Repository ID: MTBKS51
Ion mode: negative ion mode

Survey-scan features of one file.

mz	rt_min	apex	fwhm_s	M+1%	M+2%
736.088	5.74	3.3e2	6	41	13
367.100	5.74	2.4e2	7	23	-
591.157	5.75	3.9e3	5	-	-
592.167	5.75	1.3e3	6	26	7
223.059	5.75	2.3e2	6	-	-
1236.247	5.75	6.6e1	4	-	-
691.085	5.76	1.7e2	6	-	-
807.301	5.80	8.8e1	6	-	-
464.103	5.86	6.0e1	5	-	-
835.330	5.97	8.4e1	6	59	-
476.096	6.00	2.1e3	6	24	21
592.168	6.00	1.3e2	5	-	-
492.096	6.00	9.0e2	7	21	20
575.023	6.01	7.3e1	3	-	-
591.164	6.05	5.1e2	12	36	-
821.311	6.22	8.4e1	4	-	-
519.312	6.31	6.2e1	9	-	-
116.926	8.25	1.1e2	128	-	-
530.082	8.94	1.4e2	22	-	-
530.079	9.34	7.5e1	6	-	-
197.806	9.69	6.1e1	21	-	-
197.807	10.00	8.0e1	23	-	-
195.809	10.29	6.2e1	6	-	-
197.807	10.46	7.1e1	20	-	-
195.810	10.54	6.4e1	33	-	-
160.842	10.68	6.3e1	61	-	-
197.807	10.77	8.0e1	13	-	-
195.812	10.78	6.9e1	6	-	-
195.808	10.88	6.1e1	8	-	-
170.834	10.93	6.7e1	21	-	-
195.810	11.18	6.6e1	73	-	-
197.808	11.35	8.1e1	41	-	-
162.838	11.36	6.1e1	17	-	-
170.832	11.42	6.6e1	8	-	-
195.812	11.51	7.1e1	6	-	-
265.146	11.57	7.0e1	15	-	-
160.842	11.62	6.0e1	25	-	-
265.147	11.80	6.2e1	7	-	-
197.808	11.97	7.4e1	27	-	-
197.806	12.09	6.2e1	6	-	-
197.806	12.14	7.1e1	13	-	-
197.809	12.38	6.3e1	2	-	-
172.831	12.45	6.8e1	21	-	-
168.836	12.57	6.2e1	44	-	-
115.919	12.60	6.1e1	81	-	-
197.808	12.62	7.3e1	18	-	-
172.829	12.62	7.2e1	10	-	-
197.808	12.75	6.1e1	12	-	-
172.832	12.77	6.7e1	3	-	-
115.919	12.80	6.8e1	11	-	-
168.835	12.89	6.5e1	23	-	-
485.276	13.02	8.5e1	16	-	-
170.833	13.12	9.3e1	94	-	-
485.276	13.16	9.5e1	25	39	-
263.162	13.20	1.1e2	13	30	-
485.283	13.21	7.0e1	6	-	-
172.830	13.34	7.8e1	34	-	-
168.836	13.61	6.7e1	31	-	-
170.832	13.93	1.1e2	70	-	-
168.834	13.93	7.0e1	14	-	-
168.837	13.98	6.7e1	4	-	-
172.831	14.21	1.1e2	61	-	-
170.833	14.43	1.1e2	69	-	-
405.267	14.48	7.5e1	34	-	-
655.416	14.63	1.1e2	8	51	-
168.836	14.65	6.9e1	50	-	-
172.830	14.67	9.2e1	18	-	-
134.892	14.93	6.4e1	26	-	-
395.254	15.22	1.2e2	5	30	-
263.159	15.25	6.3e1	3	-	-
116.923	15.36	3.0e2	98	-	-
199.849	15.39	6.7e1	43	-	-
117.925	15.40	6.5e1	31	-	-
134.892	15.45	9.0e1	27	-	-
117.928	15.49	6.6e1	13	-	-
901.667	15.54	7.1e1	23	-	-
627.437	15.58	1.4e2	16	43	-
887.688	15.63	6.6e1	10	-	-
381.279	15.64	7.8e1	7	-	-
117.925	15.70	6.7e1	29	-	-
494.105	15.70	6.4e1	11	-	-
902.676	15.75	7.7e1	20	-	-
494.096	15.78	7.7e1	4	-	-
492.103	15.83	9.4e1	5	29	96
409.271	15.85	7.8e1	5	-	-
683.511	15.86	9.0e1	11	49	-
200.856	15.92	6.5e1	5	-	-
887.680	15.95	8.8e1	49	-	-
160.839	15.95	8.1e1	7	-	-
467.313	15.96	4.0e2	7	40	-
197.807	16.00	9.7e1	15	-	-
903.684	16.02	8.4e1	7	-	-
888.684	16.02	6.4e1	29	-	-
468.312	16.03	6.8e1	5	-	-
409.271	16.04	6.4e1	10	-	-
655.505	16.06	1.4e2	7	-	-
655.498	16.07	1.3e2	19	52	-
451.325	16.10	6.1e1	7	-	-
263.162	16.12	6.9e1	34	-	-
405.265	16.18	1.4e2	71	-	-
